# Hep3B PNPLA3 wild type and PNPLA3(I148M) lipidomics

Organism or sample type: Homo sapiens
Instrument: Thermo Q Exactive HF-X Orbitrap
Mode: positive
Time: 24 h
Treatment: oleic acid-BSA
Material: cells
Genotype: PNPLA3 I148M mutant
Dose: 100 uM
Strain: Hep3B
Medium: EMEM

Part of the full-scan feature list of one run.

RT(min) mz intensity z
6.30 615.4871 8.5e5 -
6.39 643.1507 5.9e5 3
6.39 955.7093 5.8e5 2
6.41 702.2142 1.9e6 1
6.41 729.2246 5.9e5 1
6.42 526.4313 2.4e6 -
6.46 637.4688 5.8e5 2
6.49 615.4550 6.3e5 2
6.53 739.5737 1.2e6 1
6.53 593.4419 7.9e5 2
6.53 527.4347 7.6e5 -
6.53 662.4977 5.9e5 3
6.55 614.4837 2.3e6 -
6.55 482.4050 1.8e6 1
6.55 702.5364 1.5e6 -
6.55 984.7301 7.4e5 2
6.55 759.6722 7.1e5 1
6.55 721.5846 5.8e5 1
6.56 703.6280 5.3e6 1
6.56 725.6875 1.6e6 1
6.56 790.5887 7.6e5 -
6.56 743.6408 5.2e5 1
6.58 571.4291 8.5e5 2
6.61 312.3259 1.7e6 1
6.62 549.4157 8.5e5 2
6.67 725.6078 9.9e5 1
6.67 527.4028 7.0e5 2
6.68 681.8451 7.0e5 3
6.68 1013.7508 5.7e5 2
6.68 536.4076 5.2e5 -
6.73 505.3896 5.8e5 2
6.74 494.3603 1.2e6 1
6.85 701.1923 7.1e5 3
6.88 538.4233 9.5e5 1
6.90 442.3008 1.3e6 1
6.90 482.3240 9.0e5 1
6.90 859.6056 7.7e5 1
6.94 463.3534 1.2e6 -
7.00 720.5427 6.3e5 3
7.05 457.2713 1.1e6 -
7.06 441.2974 4.3e6 -
7.06 747.6786 1.4e6 1
7.06 760.6925 6.4e5 1
7.06 384.3258 5.4e5 -
7.08 683.6083 2.4e6 1
7.08 699.6035 1.9e6 1
7.08 729.6502 1.5e6 1
7.08 464.3735 1.1e6 1
7.08 352.2457 7.6e5 -
7.09 419.3154 4.8e6 1
7.11 665.5977 2.9e6 1
7.11 663.6399 5.3e5 1
7.14 718.6461 1.8e6 1
7.14 312.3259 5.9e5 1
7.15 739.8867 5.7e5 3
7.18 492.4025 9.8e5 -
7.20 746.6669 2.6e6 -
7.28 338.3416 1.9e6 1
7.28 470.4203 9.5e5 1
7.28 360.3234 6.0e5 1
7.28 759.2342 5.6e5 3
7.41 297.2788 2.1e6 1
7.43 344.2947 1.5e6 1
7.43 776.2323 1.1e6 1
7.45 217.1046 6.3e5 -
7.49 884.5435 7.0e6 1
7.49 747.6769 8.5e5 1
7.49 729.6504 8.4e5 1
7.49 759.6722 6.8e5 -
7.51 745.6565 7.7e6 1
7.51 385.2735 4.7e6 1
7.51 867.5170 1.4e6 1
7.51 725.6876 1.2e6 -
7.51 889.4987 9.2e5 1
7.58 606.4492 1.7e6 1
7.58 564.4023 8.1e5 1
7.61 673.5280 1.9e6 1
7.67 774.5639 5.8e5 1
7.69 726.6888 5.4e5 -
7.70 311.2579 7.4e5 1
7.72 810.5276 1.2e6 1
7.73 538.3869 5.2e5 1
7.75 860.5439 8.4e5 1
7.87 886.5591 7.0e5 1
7.92 836.5437 1.4e6 1
7.92 337.2736 6.5e5 1
8.04 720.5155 5.8e5 1
8.07 778.5139 9.7e5 1
8.13 661.5278 1.3e6 1
8.27 882.5699 8.9e5 1
8.27 670.4678 6.9e5 1
8.27 822.5644 6.1e5 1
8.28 798.5640 1.1e6 1
8.28 676.4911 1.0e6 1
8.28 722.5333 5.2e5 -
8.30 886.5587 8.0e5 1
8.34 824.5795 6.2e5 1
8.37 812.5435 1.5e6 1
8.39 818.5902 5.8e5 1
8.39 359.2579 5.7e5 1
8.40 719.5702 8.4e5 1
8.42 776.5786 1.3e6 1
8.48 687.5434 9.0e5 -
8.53 788.5453 8.1e5 1
8.53 522.3922 5.2e5 1
8.54 752.5224 5.8e6 1
8.56 850.2512 7.6e5 -
8.56 851.2516 6.8e5 -
8.56 852.2502 6.5e5 1
8.60 469.3652 1.0e6 1
8.60 271.1515 7.7e5 -
8.62 717.5541 2.3e6 1
8.62 429.3726 1.3e6 -
8.62 430.3794 1.0e6 1
8.63 448.3907 6.3e5 1
8.66 679.5747 1.6e6 -
8.69 828.5536 7.0e5 1
8.73 680.5777 6.4e5 -
8.75 640.5853 7.2e5 -
8.76 812.5430 1.9e6 1
8.76 313.2734 1.1e6 1
8.76 520.4335 7.3e5 1
8.79 566.4540 1.8e6 1
8.79 1022.6621 1.1e6 1
8.79 498.4512 8.1e5 1
8.79 290.2688 5.3e5 -
8.81 736.4901 2.5e6 1
8.84 674.6192 8.2e5 -
8.85 657.5926 5.6e6 1
8.85 639.5821 1.3e6 -
8.85 638.6275 6.2e5 -
8.88 285.2421 6.2e5 -
8.90 637.6239 1.3e6 -
8.90 738.5292 8.1e5 1
8.90 854.5690 6.4e5 1
8.91 780.5418 5.0e6 1
8.91 729.5260 2.1e6 -
8.91 800.5194 1.6e6 1
8.91 712.5262 7.3e5 1
8.93 860.6089 9.3e5 1
8.93 882.5899 6.8e5 1
8.94 843.5139 6.5e6 1
8.94 900.5587 3.4e6 1
8.94 803.5213 2.7e6 1
8.94 623.5027 2.5e6 1
8.94 702.5060 2.3e6 1
8.94 750.5637 1.9e6 1
8.94 865.4958 1.0e6 1
8.94 859.4820 1.0e6 1
8.94 1659.0847 8.5e5 1
8.94 649.5191 7.3e5 1
8.94 865.5706 5.3e5 -
8.94 726.5062 5.2e5 -
8.96 697.5249 6.2e6 1
8.96 878.5691 1.1e6 1
8.96 883.5327 1.1e6 1
8.96 722.5325 9.8e5 -
8.96 490.4615 6.8e5 1
8.96 1496.0681 6.7e5 1
8.96 713.4977 5.3e5 1
8.97 530.4541 8.5e5 1
9.00 782.4964 5.4e5 1
9.07 352.2455 6.6e5 1
9.08 772.5482 6.6e5 1
9.09 657.5924 4.8e6 1
9.09 639.5823 1.2e6 1
9.09 679.5752 9.8e5 1
9.13 776.5773 1.0e6 -
9.13 808.5130 9.4e5 1
9.17 1153.7200 1.1e6 1
9.19 531.4078 1.4e6 1
9.19 553.3895 9.0e5 1
9.19 690.5051 7.7e5 -
9.19 659.6004 6.1e5 1
9.20 700.4886 4.5e6 1
9.20 769.4988 1.3e6 1
9.20 864.5745 6.2e5 -
9.20 801.5977 6.1e5 -
9.22 764.5434 7.5e6 1
9.22 311.2578 5.2e6 1
9.22 747.5168 3.5e6 1
9.22 739.5137 7.7e5 1
9.22 674.6197 6.9e5 -
9.22 716.4627 5.5e5 1
9.23 637.6243 1.2e6 1
9.23 798.5674 9.4e5 1
9.23 696.1563 8.0e5 -
9.23 819.5142 6.2e5 1
9.25 736.4908 6.6e6 1
9.25 728.5217 5.2e6 -
9.25 814.5588 4.1e6 1
9.25 361.2733 1.7e6 1
9.25 797.5317 1.4e6 1
9.25 707.0234 7.5e5 -
9.26 683.6084 2.4e6 1
9.26 824.5824 9.6e5 -
9.31 682.5614 1.1e6 1
9.31 700.5715 9.3e5 -
9.31 659.5128 9.0e5 1
9.31 634.4797 5.9e5 -
9.32 766.5375 4.2e6 1
9.32 854.5688 3.5e6 1
9.34 663.6395 5.6e5 -
9.35 840.5739 3.9e6 1
9.35 387.2889 1.7e6 1
9.35 823.5464 1.0e6 -
9.35 1010.6625 7.5e5 1
9.35 845.5301 5.3e5 1
9.40 883.5328 7.1e5 1
9.40 942.5813 6.6e5 1
9.42 337.2733 6.2e6 1
9.42 826.5349 3.7e6 1
9.42 773.5319 3.4e6 1
9.42 900.5596 2.3e6 1
9.42 623.5024 2.1e6 1
9.42 848.5886 5.5e5 1
9.43 795.5153 1.5e6 1
9.43 784.4882 8.8e5 -
9.43 812.5229 6.2e5 1
9.43 621.4868 6.0e5 1
9.45 763.5096 7.0e6 1
9.45 724.4918 5.4e5 -
9.46 716.5211 1.8e6 1
9.46 874.5572 1.4e6 1
9.46 816.5742 1.3e6 1
9.46 698.5564 1.0e6 1
9.46 720.5365 9.6e5 1
9.46 880.5857 9.1e5 -
9.48 727.5732 1.7e6 1
9.48 363.2890 6.3e5 -
9.48 705.5969 5.7e5 -
9.49 776.5187 1.9e6 1
9.49 742.4776 1.4e6 1
9.49 662.4752 1.2e6 1
9.51 881.5882 6.2e5 1
9.52 748.5521 1.5e6 1
9.52 699.0869 9.4e5 -
9.52 710.0221 9.2e5 -
9.52 794.4915 6.6e5 -
9.54 926.5744 3.6e6 1
9.55 649.5181 2.0e6 1
9.55 909.5472 9.1e5 1
9.55 931.5286 5.8e5 -
9.57 704.5523 2.6e6 1
9.57 704.5779 2.0e6 1
9.57 704.5941 1.5e6 -
9.58 677.5587 2.9e6 1
9.58 750.5072 1.4e6 1
9.60 808.5117 4.9e6 1
9.60 566.4183 9.0e5 1
9.61 704.6177 5.6e5 -
9.63 712.4906 3.2e6 1
9.63 801.5968 7.7e5 1
9.64 700.5257 6.1e5 -
9.64 524.5035 6.0e5 1
9.67 608.4641 9.2e5 -
9.69 830.5691 5.7e6 1
9.69 743.5405 6.7e5 -
9.69 925.2690 6.2e5 1
9.70 924.2694 6.6e5 -
9.70 856.5109 5.6e5 -
9.75 881.5152 2.1e6 1
9.75 742.5375 1.5e6 -
9.75 708.5536 7.0e5 -
9.75 798.5628 5.5e5 -
9.76 859.5330 5.9e6 1
9.76 788.5224 3.7e6 1
9.76 768.4928 2.6e6 -
9.76 1040.6726 1.6e6 1
9.76 1249.7383 1.5e6 1
9.76 736.3459 1.3e6 -
9.76 750.5635 1.1e6 1
9.76 820.5083 8.8e5 -
9.76 721.5860 8.7e5 1
9.76 1589.0624 6.5e5 1
9.76 737.3599 5.9e5 -
9.76 524.4757 5.8e5 -
9.76 780.4699 5.8e5 -
9.78 1227.7569 4.4e6 1
9.78 803.5391 3.3e6 -
9.78 1244.7824 2.1e6 1
9.78 778.5607 1.3e6 1
9.78 730.6579 7.6e5 -
9.78 736.5467 7.6e5 1
9.78 818.5074 7.5e5 1
9.78 725.7905 6.6e5 -
9.79 523.4722 9.9e5 -
9.79 689.6286 8.4e5 -
9.79 761.5335 6.8e5 1
9.81 711.5407 6.8e6 1
9.81 688.4909 3.5e6 1
9.81 597.4884 1.1e6 1
9.81 766.5950 7.4e5 -
9.81 760.4874 7.2e5 1
9.81 1510.0819 6.2e5 1
9.82 363.2889 1.6e6 1
9.82 325.2736 1.5e6 -
9.82 857.5890 1.4e6 -
9.82 769.4971 1.4e6 -
9.82 799.5492 1.1e6 -
9.82 888.4960 7.7e5 1
9.84 840.5738 4.6e6 1
9.84 816.5737 3.2e6 1
9.84 774.5722 2.2e6 -
9.84 387.2889 2.1e6 1
9.84 1460.0691 1.2e6 1
9.84 823.5491 1.2e6 -
9.85 730.5971 2.0e6 1
9.85 857.5138 6.7e5 -
9.85 1624.0591 6.3e5 -
9.85 730.6794 5.2e5 -
9.85 676.5477 5.2e5 -
9.87 856.5850 3.0e6 -
9.87 576.5065 3.0e6 1
9.87 724.7964 1.3e6 -
9.88 852.5593 5.7e6 1
9.88 1615.0802 1.7e6 1
9.88 923.4962 1.3e6 1
9.88 649.5176 1.0e6 -
9.88 838.5574 1.0e6 1
9.88 1770.0940 1.0e6 1
9.88 775.5769 1.0e6 -
9.88 929.5119 9.3e5 1
9.88 1792.0730 6.6e5 1
9.90 907.5301 6.1e6 1
9.90 549.4872 6.1e6 1
9.90 1787.1172 3.0e6 1
9.90 698.4976 1.1e6 1
9.90 214.4821 1.0e6 -
9.90 858.5900 5.6e5 -
9.93 878.6220 6.0e5 1
9.94 792.5533 5.6e6 1
9.94 814.5361 6.0e5 1
9.94 282.2788 5.3e5 -
9.96 784.5119 7.7e6 1
9.97 734.4962 5.9e6 1
9.97 719.5707 1.9e6 1
9.97 651.5344 1.8e6 1
9.97 720.4956 1.7e6 1
9.97 911.5652 6.5e5 1
9.97 743.4819 5.7e5 -
9.97 600.5058 5.3e5 -
9.99 928.5916 2.2e6 1
9.99 704.6317 5.2e5 -
10.02 756.4886 7.0e5 -
10.02 800.5893 5.3e5 -
10.03 714.5055 5.5e6 1
10.06 878.5745 3.7e6 1
10.06 601.5182 3.1e6 1
10.06 861.5469 9.7e5 -
10.06 794.5067 7.6e5 1
10.06 686.5566 6.0e5 1
10.08 750.5074 3.9e6 1
10.08 832.5110 1.5e6 1
10.08 774.2205 7.4e5 -
10.08 722.5694 7.1e5 -
10.08 536.5035 5.5e5 -
10.09 818.5689 4.7e6 1
10.09 764.5471 3.0e6 1
10.09 716.5797 1.8e6 1
10.09 738.5303 1.6e6 1
10.09 463.3315 7.7e5 -
10.11 760.5125 6.3e6 1
10.11 747.5169 1.7e6 1
10.11 938.5100 7.8e5 -
10.11 1510.0836 5.2e5 -
10.12 870.5224 1.0e6 -
10.14 715.5739 4.6e6 -
10.14 818.5086 3.4e6 -
10.14 824.5910 2.3e6 1
10.14 1560.0985 1.1e6 1
10.14 803.0364 5.9e5 -
10.14 1065.7046 5.4e5 1
10.15 1046.6585 4.3e6 1
10.15 1041.7033 4.0e6 1
10.15 1006.6687 2.2e6 1
10.15 786.5603 8.1e5 -
10.15 791.5410 7.3e5 -
10.15 409.7537 7.2e5 -
10.15 1536.0990 6.1e5 1
10.17 780.6194 1.6e6 1
10.18 834.5837 5.5e6 1
10.18 520.5083 2.3e6 1
10.18 836.5427 2.0e6 1
10.18 819.5120 1.8e6 -
10.18 774.2129 1.4e6 -
10.18 786.9711 1.2e6 -
10.18 882.5995 1.0e6 1
10.18 1562.1086 6.9e5 -
10.18 775.2065 6.7e5 -
10.18 787.9848 6.5e5 -
10.18 1511.0859 6.1e5 -
10.18 780.6859 6.0e5 -
10.20 776.5214 5.3e6 1
10.20 816.0456 5.5e5 -
10.21 1586.1148 9.8e5 1
10.21 831.5608 6.4e5 -
10.21 806.4553 5.9e5 -
10.23 814.5606 2.6e6 1
10.23 850.6046 1.4e6 1
